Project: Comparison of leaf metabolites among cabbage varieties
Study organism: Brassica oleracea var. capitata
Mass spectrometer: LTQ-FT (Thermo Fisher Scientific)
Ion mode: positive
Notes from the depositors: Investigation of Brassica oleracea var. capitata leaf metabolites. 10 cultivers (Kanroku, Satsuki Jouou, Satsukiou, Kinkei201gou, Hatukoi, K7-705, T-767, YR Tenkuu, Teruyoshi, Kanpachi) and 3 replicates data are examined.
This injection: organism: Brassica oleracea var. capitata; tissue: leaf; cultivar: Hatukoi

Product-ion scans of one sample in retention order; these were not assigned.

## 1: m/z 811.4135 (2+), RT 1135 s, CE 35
736.6558 100
679.8986 30
680.5672 28
737.4693 23
788.1466 15
1164.5544 15
666.0415 13
1165.5902 12
722.7067 11
1065.5522 7
793.5693 7
1221.6162 6
801.7712 5
1222.6003 4
1066.4979 4
994.5606 4
789.0215 4
727.5897 3
1166.5688 3
723.4201 3
666.9201 3
792.7097 3
538.4318 2
995.5226 2

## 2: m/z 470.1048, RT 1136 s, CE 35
323.9493 100
162.1012 27

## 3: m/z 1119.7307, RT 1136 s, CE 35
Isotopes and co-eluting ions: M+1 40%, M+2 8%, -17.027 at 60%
1087.7333 100
476.4862 91
774.1773 89
897.3744 80
751.4750 50
1028.6313 25

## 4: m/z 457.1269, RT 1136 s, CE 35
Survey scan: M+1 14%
295.0933 100
439.0479 63
361.0304 13
403.0902 13
421.1100 5
337.1933 5
277.1898 5
385.0739 4
319.0596 3
373.1812 3
411.0395 3

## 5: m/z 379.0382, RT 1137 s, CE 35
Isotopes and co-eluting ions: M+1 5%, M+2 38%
310.9592 100
310.0716 38

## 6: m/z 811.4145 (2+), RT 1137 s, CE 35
736.7182 100
680.1735 42
737.4598 27
788.4648 21
1165.5754 16
666.6366 12
680.9813 11
723.0576 10
1164.5005 9
1066.5400 7
794.0847 6
1222.6781 6
1166.5830 5
728.3385 5
665.8205 5
793.1454 5
1065.5171 4
1221.5449 4
722.4386 3
308.2918 3
456.1793 2
995.5043 2
802.4922 2
1067.5890 2
727.5630 2
780.5574 2

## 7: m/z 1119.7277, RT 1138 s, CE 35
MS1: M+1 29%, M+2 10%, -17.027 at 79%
957.4242 100
922.0817 85
939.2859 75
1092.6290 71
1008.4183 40

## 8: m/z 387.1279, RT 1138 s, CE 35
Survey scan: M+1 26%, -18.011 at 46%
369.0282 100
207.2358 2
350.9342 2

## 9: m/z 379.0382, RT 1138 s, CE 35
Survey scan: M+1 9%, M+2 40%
310.9654 100
310.0052 35

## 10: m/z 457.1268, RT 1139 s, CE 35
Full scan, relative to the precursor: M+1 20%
295.1191 100
439.0999 74
361.0094 17
403.1237 17
337.0237 11
420.8639 9
277.1671 9
319.0992 6
373.1540 5
411.0865 5
440.0615 3
385.1111 2

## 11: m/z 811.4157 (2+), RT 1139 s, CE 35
736.6530 100
680.1280 42
737.4569 20
788.1944 13
1165.5367 12
680.8608 11
1164.5725 10
722.6993 9
666.5037 8
793.4722 7
801.8098 6
1222.5455 6
788.9268 6
1221.6244 5
723.4258 5
1065.5060 5
1066.5228 5
665.8657 5
1166.6570 4
727.6478 4
994.3582 3
681.4792 3
995.3648 3
1223.6282 3
728.3925 2
671.4305 2
456.2318 2

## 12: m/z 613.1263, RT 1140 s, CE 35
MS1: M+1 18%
409.9943 100
451.2750 6
399.4838 5
450.1838 4
448.2318 3
400.2476 3
398.3734 3
580.3541 2

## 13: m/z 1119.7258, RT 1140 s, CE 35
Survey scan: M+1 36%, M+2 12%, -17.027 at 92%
1008.7762 100
1091.4340 88
903.3308 79

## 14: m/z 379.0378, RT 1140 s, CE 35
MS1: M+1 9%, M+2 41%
310.9884 100
310.0028 34

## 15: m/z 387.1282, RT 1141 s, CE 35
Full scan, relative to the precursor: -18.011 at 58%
368.9680 100
207.1507 6
356.1330 4
341.9594 3
371.8883 3
341.1990 2
354.1971 2
225.0222 2
355.1565 2

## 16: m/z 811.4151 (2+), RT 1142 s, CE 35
736.9037 100
680.1697 40
788.2944 13
1165.5771 12
680.9050 9
722.7791 9
1164.5477 9
666.2502 8
789.0745 6
1066.5564 5
794.0051 5
1222.6931 5
1065.5706 5
737.9575 4
1166.5541 4
1221.7797 4
793.2150 3
994.4748 3
723.6694 3
727.6683 3
1223.6394 3
995.4075 2
667.0687 2
801.8025 2

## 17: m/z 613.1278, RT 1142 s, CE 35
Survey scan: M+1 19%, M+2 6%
409.9961 100
451.3132 6
399.2997 5
450.2596 5
400.2893 4
448.1451 4
398.2530 3
580.3665 3
569.0925 2

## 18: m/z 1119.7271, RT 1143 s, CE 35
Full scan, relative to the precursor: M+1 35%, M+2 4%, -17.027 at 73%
1057.1765 100
443.2529 51
729.0495 30
1016.0188 29
804.0909 20

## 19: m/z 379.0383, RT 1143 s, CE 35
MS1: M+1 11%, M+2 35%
310.9818 100
309.9601 31

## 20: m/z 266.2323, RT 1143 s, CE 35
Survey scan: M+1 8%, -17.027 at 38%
237.9843 100
201.9941 73
249.0470 41
251.0238 30
166.0645 9
250.0756 6
167.1774 6
174.1415 4
238.8976 4
223.0675 3
203.0930 3
220.1501 3
225.0287 2

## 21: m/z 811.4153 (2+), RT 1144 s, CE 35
736.7144 100
680.1624 50
788.4898 19
737.5220 18
1165.5540 17
1164.5366 13
680.9721 13
722.7939 12
666.1199 11
793.3455 8
1166.5540 7
1222.5811 6
1066.5531 6
801.9042 6
1065.5039 6
794.1945 5
727.9795 5
1221.6433 4
995.4866 4
787.8007 4
308.2020 3
456.2807 3
994.4356 3
1223.6694 2
439.0309 2
667.1038 2

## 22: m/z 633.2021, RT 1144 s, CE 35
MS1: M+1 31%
471.0253 100
309.0043 52
291.1777 26
452.8397 9

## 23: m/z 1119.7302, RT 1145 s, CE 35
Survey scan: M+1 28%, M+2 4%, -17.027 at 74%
811.0682 100
762.4861 37
795.0518 25
1091.8240 24

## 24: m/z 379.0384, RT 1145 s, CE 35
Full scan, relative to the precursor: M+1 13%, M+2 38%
310.9359 100
309.9901 35

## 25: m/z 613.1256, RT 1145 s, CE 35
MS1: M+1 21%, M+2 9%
410.0201 100
450.2089 31
451.2750 31
399.2379 28
400.3010 25
448.2302 24
398.2490 23
580.3151 17
569.0121 11
449.2650 7
595.2422 7
397.1105 7
439.2612 6
318.1488 6
401.2961 5
194.9549 5
367.3019 5
578.2475 3
355.1993 3
581.1797 3
596.2704 3
370.3527 3
368.3012 3
366.2675 3
371.2922 3
438.2930 3
196.1702 3
369.4409 3
548.5739 3
549.4993 2
336.3239 2
247.0395 2

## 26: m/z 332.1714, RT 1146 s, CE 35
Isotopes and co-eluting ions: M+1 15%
258.1383 100
315.2389 58
172.1457 54
189.2115 41
144.0651 37
314.1432 30
301.1590 22
259.1043 6
284.2046 4
240.0699 4

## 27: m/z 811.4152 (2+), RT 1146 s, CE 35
736.9976 100
736.3181 78
680.0750 70
1164.5381 27
788.1550 25
722.6060 19
666.1114 19
1165.5364 18
680.8644 18
793.1696 12
1065.4723 10
1221.5123 9
1222.5540 8
801.7230 7
793.9683 6
788.9113 6
994.4143 6
1066.5602 5
727.6712 5
1166.5908 5
666.9360 4
723.4542 4
681.5269 3
308.2201 3
737.9348 3
456.3234 3
1223.5629 3
995.4213 3
728.3671 3
538.2526 3
780.5826 2
555.2813 2
626.1767 2

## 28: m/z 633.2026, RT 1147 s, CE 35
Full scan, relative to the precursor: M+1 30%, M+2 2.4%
470.9108 100
309.2200 30
291.1479 19
453.2421 7

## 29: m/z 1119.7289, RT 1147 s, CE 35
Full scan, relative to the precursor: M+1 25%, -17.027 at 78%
1101.7347 100
609.6021 77
1008.9977 65
1087.5867 62
1068.8748 45
1089.5420 33
643.1237 22

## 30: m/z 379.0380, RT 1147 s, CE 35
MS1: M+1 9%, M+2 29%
310.9680 100
310.0550 38

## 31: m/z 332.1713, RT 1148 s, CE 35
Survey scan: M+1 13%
258.1464 100
315.2109 61
172.1461 46
189.1386 40
144.1807 33
314.1583 24
301.2158 22
158.1007 10
259.1209 6
240.1469 3
284.1952 2
157.0891 2

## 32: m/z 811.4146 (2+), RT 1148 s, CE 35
736.6325 100
680.1080 52
737.5064 24
681.0217 17
788.6020 15
1165.5466 15
1164.5170 12
722.6984 11
787.9129 10
1065.5115 8
793.1899 7
1222.6216 7
666.5094 6
794.1121 6
801.8975 6
1066.4631 6
1166.5505 6
665.8374 5
1221.6121 5
728.4598 4
727.7180 4
723.4636 4
994.3669 3
995.4168 3
308.1602 3
456.1793 2

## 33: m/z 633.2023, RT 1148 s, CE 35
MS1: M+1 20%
471.0771 100
308.9125 59
291.0348 29
618.7801 4
615.2056 4
539.9443 4
452.9567 4
399.8469 3
504.1824 3
601.1895 3

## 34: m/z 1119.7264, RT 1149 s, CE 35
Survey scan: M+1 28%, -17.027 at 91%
958.6539 100
889.1245 99
1069.0352 57
610.3622 44
1008.6582 43
1101.0988 41
786.2755 38
957.3885 27
1059.7838 24
1044.1907 20

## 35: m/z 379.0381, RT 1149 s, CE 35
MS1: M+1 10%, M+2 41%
311.0184 100
309.9953 31

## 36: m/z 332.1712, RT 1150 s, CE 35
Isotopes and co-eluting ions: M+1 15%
258.1355 100
315.1667 60
172.1407 60
189.2395 52
144.1513 36
314.1820 27
301.1579 23
259.1113 5
284.2085 3
171.2075 3
240.2399 3
215.1805 3

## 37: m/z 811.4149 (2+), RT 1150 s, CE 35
736.9916 100
736.3117 87
680.0558 77
788.1046 31
1164.5173 27
666.1417 19
1165.5530 18
680.9113 16
793.5676 14
1065.4849 14
723.0729 13
722.3443 11
788.9333 10
1221.5211 9
801.6816 8
1222.5845 8
1066.5481 7
727.6810 6
994.3804 6
666.9041 4
792.7730 4
1166.6675 4
308.1869 4
456.1744 4
728.5510 3
995.4614 3
780.6126 3
1223.6040 3
439.2228 3
737.9629 3
538.2897 3
555.3686 2
1359.5579 2

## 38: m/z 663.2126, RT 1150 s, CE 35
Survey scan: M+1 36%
338.9885 100
500.8700 80
321.0435 31
195.0432 3
261.0217 2
303.0835 2
483.1071 2

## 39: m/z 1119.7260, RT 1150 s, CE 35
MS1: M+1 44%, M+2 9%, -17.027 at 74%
841.3051 100
1100.8965 45
1073.6681 23
847.2576 23
591.5573 18
1101.6409 12

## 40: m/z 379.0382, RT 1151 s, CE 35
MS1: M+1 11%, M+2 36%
310.9483 100
310.0029 33
